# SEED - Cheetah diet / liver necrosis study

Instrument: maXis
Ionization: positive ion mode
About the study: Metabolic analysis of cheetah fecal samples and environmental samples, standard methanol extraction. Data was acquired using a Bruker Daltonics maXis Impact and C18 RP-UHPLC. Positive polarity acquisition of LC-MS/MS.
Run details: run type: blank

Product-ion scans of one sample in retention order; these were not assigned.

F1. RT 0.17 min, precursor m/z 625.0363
331.9548 2
393.9714 3
413.9765 2
415.9727 2
455.9878 2
475.9956 3
477.9899 5
540.0059 13
541.0083 2
558.0160 4
622.0287 100
623.0311 19

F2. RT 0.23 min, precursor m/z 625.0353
331.9540 2
393.9712 3
413.9763 2
415.9726 2
455.9868 2
475.9933 3
477.9888 4
540.0061 12
541.0068 2
558.0170 4
622.0283 100
623.0320 19

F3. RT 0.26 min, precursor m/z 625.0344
331.9542 2
393.9704 2
413.9775 1
415.9719 2
455.9875 3
475.9954 3
477.9893 4
540.0060 12
541.0085 2
558.0175 4
622.0284 100
623.0322 19

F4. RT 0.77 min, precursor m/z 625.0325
331.9547 1
351.9610 1
393.9703 3
413.9785 2
415.9735 2
455.9887 2
475.9935 3
477.9885 5
540.0056 13
541.0074 1
558.0186 4
622.0289 100
623.0312 20

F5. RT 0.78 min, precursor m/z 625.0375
331.9545 1
393.9722 3
413.9748 1
415.9718 2
455.9858 3
475.9933 3
477.9897 4
540.0060 11
541.0099 2
558.0189 4
622.0287 100
623.0328 19

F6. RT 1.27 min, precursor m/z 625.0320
331.9537 2
393.9722 3
413.9748 2
415.9738 2
455.9871 2
475.9937 2
477.9907 5
540.0060 13
541.0123 2
558.0164 5
622.0291 100
623.0325 17

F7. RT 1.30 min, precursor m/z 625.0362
331.9550 1
351.9598 1
393.9711 2
413.9773 2
415.9722 2
455.9873 2
475.9945 3
477.9902 5
540.0057 12
541.0091 2
558.0159 4
622.0287 100
623.0321 19

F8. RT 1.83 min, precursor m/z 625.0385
331.9532 1
393.9713 2
413.9758 1
415.9727 1
455.9886 2
475.9936 2
477.9906 4
540.0060 11
541.0095 2
558.0181 3
622.0292 100
623.0320 17

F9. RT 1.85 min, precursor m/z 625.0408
289.9431 1
331.9541 2
393.9717 3
413.9759 2
415.9735 2
455.9881 3
475.9959 3
477.9904 6
540.0065 14
541.0108 2
558.0179 4
622.0290 100
623.0322 18

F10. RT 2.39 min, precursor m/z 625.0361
331.9536 1
351.9616 1
393.9710 2
413.9794 2
415.9733 2
455.9889 2
475.9935 2
477.9904 4
540.0067 12
541.0091 1
558.0156 3
622.0289 100
623.0311 20

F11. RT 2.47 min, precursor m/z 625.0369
289.9433 1
331.9543 2
393.9716 3
413.9766 2
415.9739 2
455.9879 2
475.9915 3
477.9903 4
540.0062 12
541.0063 2
558.0179 5
622.0289 100
623.0324 18

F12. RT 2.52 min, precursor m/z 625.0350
331.9528 1
393.9713 2
413.9786 1
415.9713 1
455.9882 2
475.9962 2
477.9904 5
540.0064 11
541.0079 2
558.0198 4
622.0289 100
623.0315 19

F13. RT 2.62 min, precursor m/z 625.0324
331.9553 1
393.9713 3
413.9782 2
415.9725 2
455.9877 2
475.9927 3
477.9903 5
540.0061 12
541.0063 2
558.0179 4
622.0289 100
623.0328 18

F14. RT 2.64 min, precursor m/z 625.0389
289.9420 1
331.9539 2
393.9706 3
413.9772 2
415.9730 1
455.9869 3
475.9956 3
477.9896 4
540.0063 11
541.0100 2
558.0165 4
622.0291 100
623.0322 19

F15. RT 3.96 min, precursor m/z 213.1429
69.0474 6
84.9602 21
95.0054 24
111.0380 57
112.0371 10
113.0175 11
127.0343 12
129.0473 100
130.0494 6
131.0261 15
145.0437 47
147.0363 6
168.9841 5
179.1013 6
195.1326 16
213.1413 17

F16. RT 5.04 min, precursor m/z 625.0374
331.9541 1
351.9611 1
393.9727 2
413.9758 1
415.9719 2
455.9882 2
475.9932 3
477.9887 4
540.0070 12
541.0084 2
558.0193 3
622.0286 100
623.0319 18

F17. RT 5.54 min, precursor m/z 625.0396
393.9709 2
413.9774 2
415.9756 1
455.9889 2
475.9930 3
477.9896 4
540.0070 12
541.0074 2
558.0166 3
622.0289 100
623.0317 18

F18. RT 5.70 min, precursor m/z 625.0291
331.9542 1
351.9587 1
393.9713 3
413.9770 2
415.9721 2
455.9896 2
475.9942 3
477.9893 4
540.0071 13
541.0107 2
558.0179 4
622.0295 100
623.0328 18

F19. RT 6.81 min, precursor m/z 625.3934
331.9556 3
351.9609 1
393.9710 2
413.9781 2
415.9728 2
455.9859 3
475.9937 3
477.9915 6
540.0068 13
541.0099 3
558.0146 3
622.0294 100
623.0317 26
625.3921 7

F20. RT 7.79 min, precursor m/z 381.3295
95.0048 4
111.0368 14
127.0327 14
129.0468 25
131.0268 7
142.9422 5
145.0431 22
146.0433 5
163.0734 5
347.2840 7
348.2938 4
363.3196 17
364.3092 5
365.3018 6
381.3294 100

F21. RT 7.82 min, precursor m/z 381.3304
113.0785 4
127.0321 5
129.0473 24
130.0515 4
145.0431 16
347.2904 7
363.3216 9
365.2946 6
381.3300 100

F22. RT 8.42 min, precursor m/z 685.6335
121.0135 24
122.0152 7
137.0081 31
138.0067 7
153.0028 26
155.0201 25
171.0134 31
353.2874 100
354.2912 11
355.2887 8
373.3005 11
389.2926 7
391.3061 42
392.3098 10
407.3000 11
643.5954 53
644.5858 29
645.5827 11

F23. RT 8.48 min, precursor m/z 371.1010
73.0467 11
77.0049 10
97.1015 11
99.0632 13
117.0741 14
266.9992 40
268.0011 15
268.9780 15
281.0500 11
283.0307 10
285.0090 100
286.0107 30
299.0647 22
300.0592 11
313.2924 13
331.3031 11
355.0704 11
368.4260 23

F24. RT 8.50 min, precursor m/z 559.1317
73.0478 2
223.0641 7
224.0629 3
225.0606 7
227.0397 3
281.0493 2
283.0502 3
285.0086 2
286.0097 2
287.0088 4
299.0617 4
300.0603 2
301.0603 7
355.0663 4
356.0690 4
357.0683 7
358.0656 2
559.1300 100

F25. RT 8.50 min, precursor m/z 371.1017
73.0466 20
77.0075 10
91.0583 13
99.0602 11
267.0001 63
267.9985 15
268.9768 24
281.0492 23
283.0317 19
285.0105 100
286.0061 31
287.0066 12
299.0591 58
300.0619 15
324.3239 13
331.2996 21
368.4235 18
369.4291 10

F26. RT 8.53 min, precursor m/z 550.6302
199.1326 10
223.0649 6
225.0426 15
281.0531 4
285.0047 4
298.3438 4
299.0638 11
311.2956 13
341.0303 4
355.0696 11
356.0665 4
550.6277 100

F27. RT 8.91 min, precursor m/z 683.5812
121.0132 20
137.0079 13
153.0029 30
155.0192 16
171.0136 37
350.2682 5
353.2850 100
354.2880 31
355.2897 9
373.2957 12
391.3082 46
392.3092 6
407.3011 6
643.5902 45
644.5885 19
680.4521 6

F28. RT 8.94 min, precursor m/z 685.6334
121.0129 20
137.0090 11
153.0018 12
171.0134 29
181.0473 5
267.0001 5
332.3103 4
353.2859 100
354.2870 31
355.2890 8
373.2993 6
391.3094 40
392.3103 22
393.2912 4
625.5682 9
643.5875 51
644.5829 26
645.5900 11

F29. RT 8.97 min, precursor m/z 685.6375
121.0135 19
137.0083 30
138.0071 7
153.0031 27
155.0187 14
171.0145 38
313.2940 8
331.3045 8
353.2852 100
354.2899 22
355.2755 7
391.3051 31
392.3042 10
393.3112 10
625.5752 6
643.5917 36
644.5923 23
685.6293 9

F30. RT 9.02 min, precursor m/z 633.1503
223.0604 3
225.0619 4
282.0472 2
283.0532 2
283.2649 5
285.0118 2
299.0567 2
301.0635 3
309.2808 4
311.2932 4
355.0701 4
356.0747 6
357.0684 7
358.0670 4
373.1048 3
431.0896 3
631.5686 4
633.1519 100

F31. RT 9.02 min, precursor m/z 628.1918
149.0437 9
153.0039 9
223.0647 47
225.0478 14
266.9968 10
281.0511 20
285.0102 38
286.0082 13
299.0619 48
300.0600 12
301.0626 9
355.0701 100
356.0710 39
357.0695 19
359.0274 18
371.0992 18
372.1006 13
429.0874 13

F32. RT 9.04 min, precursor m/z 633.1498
223.0633 4
224.0629 2
225.0604 3
281.0540 2
285.0083 2
286.0116 2
287.0078 3
299.0638 2
300.0570 1
301.0605 2
355.0692 4
356.0722 4
357.0681 9
358.0685 2
361.0280 3
373.0972 2
374.0970 1
633.1507 100

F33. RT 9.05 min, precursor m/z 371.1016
73.0476 33
99.0620 13
131.0877 13
225.0426 12
266.9986 48
267.9960 13
268.9822 24
270.9831 11
281.0505 19
283.2633 12
285.0102 100
286.0093 28
287.0082 20
299.0609 31
331.2999 17
355.0690 14
368.4225 19
369.4289 13

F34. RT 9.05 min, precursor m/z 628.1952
167.0550 9
207.0329 9
223.0631 53
224.0636 11
225.0442 18
267.0001 16
281.0506 19
285.0106 33
299.0607 44
300.0639 12
341.0175 10
355.0697 100
356.0714 33
357.0669 20
359.0271 24
360.0269 10
371.1006 21
429.0892 9

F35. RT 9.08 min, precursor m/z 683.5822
121.0121 7
137.0092 16
153.0038 16
155.0198 17
171.0146 22
311.2903 4
353.2839 100
354.2906 25
355.2783 6
391.3068 37
392.3099 11
393.3074 4
626.5740 4
643.5866 51
644.5944 13
645.5907 7
680.4340 4

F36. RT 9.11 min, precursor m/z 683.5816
121.0132 11
137.0087 24
153.0044 23
171.0125 25
184.8886 4
283.2657 8
353.2839 100
354.2885 30
355.2891 10
373.2996 6
391.3049 58
392.3054 10
393.3092 5
407.3003 6
643.5851 31
644.5897 18

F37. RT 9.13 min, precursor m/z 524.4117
171.0142 6
331.3071 8
522.5988 100

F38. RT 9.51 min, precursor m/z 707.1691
223.0633 4
225.0502 2
281.0518 2
283.0471 2
285.0137 3
299.0634 4
300.0617 2
301.0582 2
355.0701 3
356.0690 6
357.0662 8
358.0713 2
359.0267 2
360.0333 2
361.0231 3
373.1024 2
431.0860 2
707.1682 100

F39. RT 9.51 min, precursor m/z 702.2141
223.0635 48
225.0425 15
266.9991 12
281.0530 13
285.0100 25
297.0817 16
299.0621 50
300.0630 9
341.0174 19
355.0699 100
356.0702 37
357.0696 16
359.0295 44
360.0323 15
361.0263 9
371.1005 31
372.1019 11
429.0895 27

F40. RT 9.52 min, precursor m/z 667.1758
73.0480 10
147.0656 11
149.0443 26
167.0566 16
221.0826 18
225.0432 28
239.0945 26
281.0522 13
285.0074 15
299.0613 14
311.2964 23
341.0174 52
355.0706 35
356.0700 16
359.0284 100
360.0278 31
361.0270 15
429.0897 30

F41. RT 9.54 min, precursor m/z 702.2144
223.0639 43
224.0639 10
225.0445 13
266.9994 9
281.0503 13
285.0093 25
297.0828 9
299.0627 42
300.0638 8
341.0192 14
355.0696 100
356.0717 24
357.0706 23
359.0300 35
360.0271 13
371.1021 20
429.0871 20
430.0883 10

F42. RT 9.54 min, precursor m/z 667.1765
73.0487 13
147.0661 15
149.0453 17
167.0552 22
221.0847 22
225.0425 28
239.0953 33
281.0499 14
285.0095 21
299.0593 14
311.2943 26
341.0193 50
355.0700 34
356.0710 13
359.0282 100
360.0270 27
361.0290 17
429.0866 33

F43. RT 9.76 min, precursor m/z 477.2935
121.0137 10
137.0092 8
147.1183 5
153.0020 6
184.8877 7
253.0423 100
254.0454 14
271.0536 6
309.1059 26
310.1083 10
327.1208 14
365.1704 21
366.1668 10
474.3521 7
475.3341 7
477.2893 6

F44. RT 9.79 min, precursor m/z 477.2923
137.0081 11
147.1204 9
153.0042 7
177.0105 6
253.0430 100
254.0466 17
271.0545 10
272.0561 10
307.1133 6
309.1055 67
310.1096 12
365.1695 37
366.1696 17
474.3492 9
475.3274 5

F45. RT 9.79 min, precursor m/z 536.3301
253.0421 60
254.0444 10
271.0552 10
281.2950 29
282.2794 80
283.2821 16
299.3070 34
300.3050 6
309.1052 96
310.1111 23
327.1181 10
365.1670 100
366.1730 20
371.1620 7
383.1767 12
421.2271 14
499.2757 50
500.2789 9

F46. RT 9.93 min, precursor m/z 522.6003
190.9011 13
522.5978 100

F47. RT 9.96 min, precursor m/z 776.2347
149.0451 9
167.0558 7
223.0639 31
225.0479 7
281.0506 13
285.0099 14
299.0629 28
300.0623 9
341.0180 12
355.0688 100
356.0715 27
357.0677 16
359.0298 28
360.0287 10
371.0981 30
372.1017 9
429.0876 15
445.1193 8

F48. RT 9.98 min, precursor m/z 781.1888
223.0637 5
225.0590 2
285.0098 3
299.0634 5
300.0630 4
301.0611 3
355.0703 10
356.0719 9
357.0696 11
358.0715 3
359.0300 3
360.0300 3
361.0257 4
371.1026 4
372.0992 2
373.0996 3
429.0879 2
781.1881 100

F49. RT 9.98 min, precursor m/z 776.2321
223.0638 35
225.0461 10
281.0514 17
285.0086 17
297.0840 10
299.0614 44
300.0635 9
341.0201 15
355.0702 100
356.0708 30
357.0678 21
359.0284 34
360.0288 13
371.1006 35
372.1000 10
373.0945 8
429.0881 24
430.0906 12

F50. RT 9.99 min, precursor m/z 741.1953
147.0662 15
149.0449 34
167.0560 27
221.0849 13
225.0429 19
239.0948 26
281.0508 43
299.0618 100
300.0623 22
301.0610 12
341.0180 21
344.9772 14
355.0702 24
359.0293 51
360.0302 16
415.0363 30
416.0386 11
429.0888 11

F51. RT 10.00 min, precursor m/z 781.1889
223.0626 6
225.0518 3
285.0125 4
299.0656 7
300.0628 3
301.0604 5
355.0696 10
356.0696 9
357.0696 10
358.0652 4
359.0321 6
360.0301 5
361.0268 5
371.0980 3
372.1006 4
373.0971 4
431.0873 3
781.1875 100

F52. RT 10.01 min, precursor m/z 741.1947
149.0452 33
167.0560 28
221.0854 20
225.0438 25
239.0957 27
281.0517 44
282.0524 10
285.0118 11
299.0622 100
300.0608 25
301.0623 15
341.0183 21
344.9767 10
355.0701 14
359.0291 56
360.0275 17
415.0344 25
429.0881 10

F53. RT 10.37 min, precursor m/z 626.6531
190.9011 6
223.0645 3
331.9569 3
351.9588 5
355.0712 4
393.9770 4
414.9819 5
477.0003 4
477.9885 8
478.9937 5
540.0052 4
541.0095 16
542.0128 7
559.0204 4
560.0291 3
623.0314 100
624.0357 70
625.0355 11

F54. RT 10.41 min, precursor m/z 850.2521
223.0636 21
225.0443 9
281.0517 14
285.0085 13
299.0620 35
341.0219 13
355.0706 100
356.0713 35
357.0659 21
359.0292 31
360.0313 10
371.1020 39
372.1023 19
373.0942 13
429.0877 24
430.0876 12
445.1203 13
446.1184 11

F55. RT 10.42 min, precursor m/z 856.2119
223.0648 7
281.0498 5
287.0125 5
300.0646 5
355.0708 14
356.0683 16
357.0666 17
358.0677 15
359.0313 7
360.0314 5
361.0271 9
371.1020 10
372.1067 9
373.0984 13
374.0977 6
430.0859 7
431.0905 5
856.2060 100

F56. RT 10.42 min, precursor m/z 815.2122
147.0649 9
149.0448 18
167.0565 11
221.0845 21
239.0952 37
240.0991 11
281.0517 20
285.0102 20
286.0117 10
299.0636 55
301.0616 13
341.0184 10
355.0699 100
356.0711 37
357.0670 22
359.0295 21
415.0407 19
429.0914 13

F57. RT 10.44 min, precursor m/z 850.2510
223.0645 22
281.0513 14
285.0098 15
297.0831 10
299.0624 33
300.0625 9
341.0178 9
355.0701 100
356.0711 30
357.0682 17
359.0297 28
360.0299 11
371.1009 39
372.1034 14
373.0968 8
429.0894 27
430.0892 8
445.1191 9

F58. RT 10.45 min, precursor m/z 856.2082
223.0630 9
225.0444 5
285.0090 6
299.0632 8
300.0642 9
301.0610 9
355.0693 29
356.0703 26
357.0689 33
358.0674 12
359.0322 7
361.0239 9
371.1012 7
372.0999 8
373.0985 11
430.0885 9
431.0830 8
856.2084 100

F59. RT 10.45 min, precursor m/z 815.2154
149.0455 25
167.0548 14
221.0848 28
225.0449 20
239.0950 33
240.0957 9
266.9993 9
281.0501 21
285.0117 18
299.0602 58
300.0619 13
341.0172 12
355.0696 100
356.0703 29
357.0698 21
359.0292 29
415.0345 21
429.0871 9

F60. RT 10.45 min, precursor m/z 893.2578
167.0549 9
221.0846 8
223.0646 9
281.0519 15
285.0095 16
299.0645 23
301.0602 8
341.0179 9
355.0700 100
356.0714 35
357.0663 33
359.0273 19
371.1014 36
415.0337 8
416.0361 11
429.0866 24
430.0877 14
431.0898 7

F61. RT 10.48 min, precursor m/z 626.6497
190.9075 4
299.0593 3
311.3012 3
355.0787 4
359.0329 3
394.9736 4
457.0023 4
457.9896 4
477.0037 6
477.9992 5
478.9962 10
540.0004 4
541.0089 16
542.0018 5
622.0126 5
623.0310 100
624.0372 72
625.0331 10

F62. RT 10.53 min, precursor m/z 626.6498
190.8994 8
285.0107 4
289.9444 4
352.9565 5
353.9533 4
355.0667 7
457.9892 4
477.9817 5
478.9956 8
540.0057 7
541.0098 18
542.0089 8
559.0118 5
560.0230 7
622.0207 9
623.0312 100
624.0325 69
625.0335 10

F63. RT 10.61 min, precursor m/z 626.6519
190.9021 3
223.0615 3
311.9532 3
332.9543 5
355.0716 6
393.9809 3
476.9944 4
478.9872 3
479.9941 4
541.0125 12
542.0012 5
559.0236 4
569.3181 4
622.0214 4
623.0319 100
624.0302 59
625.0411 7

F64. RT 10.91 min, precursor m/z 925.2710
223.0626 20
281.0495 10
285.0091 15
299.0610 28
341.0174 11
355.0710 100
356.0704 34
357.0681 24
359.0290 35
360.0292 10
371.1008 48
372.1023 19
373.0957 11
429.0879 38
430.0912 17
431.0886 10
445.1208 19
922.0118 8

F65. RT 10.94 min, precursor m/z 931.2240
282.0511 8
287.0093 7
297.0901 9
299.0659 12
355.0698 25
356.0680 21
357.0684 35
358.0657 15
359.0291 8
361.0215 7
362.0260 9
371.1023 13
372.0969 9
373.0981 17
374.0928 7
431.0912 12
929.2318 100
931.2264 79

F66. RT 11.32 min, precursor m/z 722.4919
439.1921 1
495.2696 10
496.2594 2
497.2757 1
551.3279 8
552.3358 3
607.3903 9
608.3957 3
663.4512 8
664.4554 2
685.4361 100
686.4401 30
687.4414 2
703.4460 2

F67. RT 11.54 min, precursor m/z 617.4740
331.9478 3
393.9737 5
413.9786 4
415.9742 5
455.9884 5
475.9900 4
477.9893 11
540.0052 20
558.0181 9
559.5178 100
560.5237 37
561.5224 8
615.4275 2
615.4928 3
615.5774 10

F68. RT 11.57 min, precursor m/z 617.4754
225.0460 3
331.9528 3
351.9680 3
393.9709 4
415.9756 8
455.9862 4
475.9848 3
477.9941 8
540.0078 28
558.0174 9
559.4540 3
559.5161 100
560.5225 32
561.5319 6
615.5807 10

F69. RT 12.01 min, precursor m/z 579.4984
107.9669 7
216.9238 8
226.9507 5
576.4219 6
577.4034 8
579.4965 100

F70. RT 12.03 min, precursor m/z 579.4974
80.9489 7
90.9769 11
158.9667 11
184.9768 6
216.9206 8
577.3514 5
579.4986 100
